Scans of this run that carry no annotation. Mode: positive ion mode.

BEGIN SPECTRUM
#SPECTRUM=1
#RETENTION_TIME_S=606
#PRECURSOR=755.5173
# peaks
115.081=19
160.977=19
175.132=29
396.764=20
525.334=20
527.347=20
563.419=20
685.426=27
725.717=34
753.083=18
753.195=21
753.761=50
753.877=21
755.514=100
END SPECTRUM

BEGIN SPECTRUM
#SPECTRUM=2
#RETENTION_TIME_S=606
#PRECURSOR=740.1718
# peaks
108.087=8
169.084=8
235.166=10
267.176=8
340.766=10
414.878=10
460.297=7
685.437=13
686.450=10
696.495=8
736.497=26
738.187=10
738.524=14
740.171=100
END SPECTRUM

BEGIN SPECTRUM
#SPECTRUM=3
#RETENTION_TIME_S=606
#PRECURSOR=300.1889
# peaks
132.982=59
141.091=65
167.107=59
186.888=88
207.097=100
298.181=100
END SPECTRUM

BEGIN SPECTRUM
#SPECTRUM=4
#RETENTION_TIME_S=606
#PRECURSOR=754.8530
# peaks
351.223=11
363.017=8
363.918=9
444.959=8
493.324=13
664.496=9
692.496=9
721.143=9
724.535=11
751.479=10
752.029=11
753.195=11
753.291=12
754.845=100
END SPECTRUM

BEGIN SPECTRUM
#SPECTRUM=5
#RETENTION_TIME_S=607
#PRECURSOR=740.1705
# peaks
117.087=8
166.090=10
314.695=8
381.200=10
495.275=10
543.919=9
674.034=8
678.896=9
686.434=9
705.873=10
714.669=11
737.473=9
738.532=14
740.169=100
END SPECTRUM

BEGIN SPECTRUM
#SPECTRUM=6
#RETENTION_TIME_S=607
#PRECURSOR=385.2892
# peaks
90.977=7
98.942=6
165.052=5
173.105=8
195.099=6
213.104=6
263.230=5
310.311=6
323.152=9
338.339=9
339.346=7
353.181=6
383.276=18
385.289=100
END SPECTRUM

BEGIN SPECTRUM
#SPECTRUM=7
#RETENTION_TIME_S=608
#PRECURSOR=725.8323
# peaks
607.409=3
663.449=6
664.469=4
685.437=100
686.438=50
687.440=13
688.461=3
725.833=8
END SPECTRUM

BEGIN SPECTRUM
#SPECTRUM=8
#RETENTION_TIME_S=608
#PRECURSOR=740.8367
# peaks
340.225=9
547.911=11
600.319=10
634.989=14
685.432=11
686.838=9
706.487=11
728.510=9
735.947=9
737.000=10
738.531=11
738.863=13
739.194=16
740.839=100
END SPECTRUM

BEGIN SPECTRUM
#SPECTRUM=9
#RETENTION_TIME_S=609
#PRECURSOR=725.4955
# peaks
321.194=4
551.326=3
621.417=3
663.455=8
685.435=100
686.442=41
687.436=14
721.819=4
722.251=4
722.829=4
725.489=22
END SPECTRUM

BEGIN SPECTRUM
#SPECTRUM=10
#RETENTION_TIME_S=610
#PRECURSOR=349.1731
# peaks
85.028=27
109.067=27
140.904=24
177.022=23
185.039=27
229.077=25
233.078=27
282.956=23
304.241=24
312.190=30
316.228=30
347.021=23
347.171=100
347.215=56
END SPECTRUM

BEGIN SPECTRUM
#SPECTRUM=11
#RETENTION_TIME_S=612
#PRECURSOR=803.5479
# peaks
217.106=34
309.193=34
410.754=23
780.771=34
798.528=23
799.890=33
800.055=30
800.554=28
800.599=23
800.649=23
801.551=27
801.895=33
801.941=25
803.541=100
END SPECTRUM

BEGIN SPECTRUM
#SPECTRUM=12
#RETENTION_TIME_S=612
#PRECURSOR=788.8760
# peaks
124.087=22
237.120=18
423.934=19
495.829=18
557.017=20
617.168=23
619.461=20
628.430=18
784.562=18
784.872=42
785.200=22
786.551=27
787.220=26
788.865=100
END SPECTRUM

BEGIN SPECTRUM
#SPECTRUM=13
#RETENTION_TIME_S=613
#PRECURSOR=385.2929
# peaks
80.948=7
123.038=7
137.059=5
191.105=7
218.925=12
241.040=6
249.146=7
251.133=8
253.106=5
256.123=6
362.882=6
383.271=21
383.311=7
385.289=100
END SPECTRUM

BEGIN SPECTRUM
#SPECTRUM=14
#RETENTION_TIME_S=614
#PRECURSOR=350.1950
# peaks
147.990=81
150.978=53
165.087=72
165.129=72
167.922=72
232.872=63
279.125=97
293.112=69
331.193=100
333.186=53
END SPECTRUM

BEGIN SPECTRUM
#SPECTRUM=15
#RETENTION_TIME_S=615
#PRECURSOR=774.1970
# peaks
194.995=13
246.039=10
411.214=9
620.482=13
673.455=11
769.850=15
770.616=13
771.516=21
771.615=12
771.868=12
772.500=14
772.545=14
772.649=11
774.196=100
END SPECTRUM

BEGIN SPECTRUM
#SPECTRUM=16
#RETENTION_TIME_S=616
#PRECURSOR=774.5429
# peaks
273.175=9
369.923=8
425.087=10
551.702=9
624.413=9
688.519=9
692.648=8
724.092=10
745.048=12
771.597=12
772.015=11
772.526=11
772.875=23
774.533=100
END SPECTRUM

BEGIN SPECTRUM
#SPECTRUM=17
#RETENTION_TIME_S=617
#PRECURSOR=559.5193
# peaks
121.062=6
195.061=7
205.143=6
213.961=6
223.086=7
226.951=6
233.095=6
257.107=6
386.279=6
446.026=5
489.338=5
512.003=5
557.438=12
559.521=100
END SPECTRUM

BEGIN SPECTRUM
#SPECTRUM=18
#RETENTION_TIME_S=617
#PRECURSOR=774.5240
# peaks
166.134=15
351.732=11
390.319=14
422.804=11
467.809=10
487.320=11
565.239=12
691.345=11
706.515=12
771.527=16
772.209=12
772.663=11
772.859=15
774.531=100
END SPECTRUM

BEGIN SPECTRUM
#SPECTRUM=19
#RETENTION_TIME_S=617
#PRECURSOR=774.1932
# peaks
166.063=11
264.164=10
285.851=11
380.246=12
447.294=15
496.322=10
583.895=11
657.441=10
770.128=11
770.591=17
771.582=11
771.774=10
772.544=20
774.198=100
END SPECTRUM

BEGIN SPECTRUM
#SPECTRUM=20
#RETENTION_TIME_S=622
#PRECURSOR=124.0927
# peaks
83.059=100
84.946=47
100.946=40
102.956=55
105.952=65
115.961=95
END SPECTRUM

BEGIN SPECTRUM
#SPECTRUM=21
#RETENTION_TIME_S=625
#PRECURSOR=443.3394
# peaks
196.070=7
208.873=6
251.134=5
258.161=5
269.023=8
275.096=8
301.107=7
322.126=6
382.010=6
419.012=7
441.205=12
441.303=6
441.363=7
443.336=100
END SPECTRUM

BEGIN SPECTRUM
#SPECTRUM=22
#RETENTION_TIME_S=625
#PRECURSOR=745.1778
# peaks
186.130=10
247.826=8
322.703=12
380.253=8
446.787=9
506.365=12
603.410=7
624.088=8
725.079=10
732.065=8
741.451=9
741.613=8
743.539=14
745.175=100
END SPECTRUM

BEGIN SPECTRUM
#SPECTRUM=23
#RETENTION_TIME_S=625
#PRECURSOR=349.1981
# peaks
222.095=45
236.927=47
280.189=40
281.003=31
281.136=31
282.149=42
291.140=33
301.144=31
347.033=33
347.189=100
END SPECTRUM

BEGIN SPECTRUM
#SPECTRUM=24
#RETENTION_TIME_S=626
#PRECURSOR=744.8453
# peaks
115.068=12
239.093=15
277.134=12
279.121=13
331.226=20
438.283=20
485.325=12
616.439=13
652.771=15
695.713=12
725.826=25
727.025=14
743.058=14
744.842=100
END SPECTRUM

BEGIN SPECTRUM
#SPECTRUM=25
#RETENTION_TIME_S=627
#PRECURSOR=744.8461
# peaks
175.131=13
273.182=10
409.767=9
420.140=11
587.902=9
714.180=11
721.090=11
735.809=10
740.244=10
740.836=10
741.172=13
742.998=11
743.252=17
744.847=100
END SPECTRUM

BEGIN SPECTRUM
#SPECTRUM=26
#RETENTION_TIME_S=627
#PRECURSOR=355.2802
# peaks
120.984=7
122.977=5
138.058=6
219.002=6
265.177=6
266.968=5
268.106=6
285.064=6
294.135=6
353.263=13
353.357=13
355.280=100
END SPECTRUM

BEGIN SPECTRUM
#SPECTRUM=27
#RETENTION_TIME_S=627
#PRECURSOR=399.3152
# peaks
80.949=49
135.000=100
153.992=51
165.140=53
173.082=45
210.979=45
221.008=55
241.004=47
261.074=45
271.113=67
338.338=49
369.958=49
379.000=53
397.323=100
END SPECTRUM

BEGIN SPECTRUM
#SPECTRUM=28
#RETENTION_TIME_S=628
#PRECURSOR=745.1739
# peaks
87.045=14
305.163=12
332.155=9
378.225=8
380.086=8
437.233=8
472.314=9
732.244=8
741.507=10
742.500=13
743.199=9
743.240=11
743.512=24
745.174=100
END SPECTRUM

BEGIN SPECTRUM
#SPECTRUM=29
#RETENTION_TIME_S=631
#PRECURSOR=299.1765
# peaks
85.104=78
134.999=75
146.136=100
161.055=81
168.056=72
183.997=53
190.899=47
254.178=78
283.151=53
293.986=58
END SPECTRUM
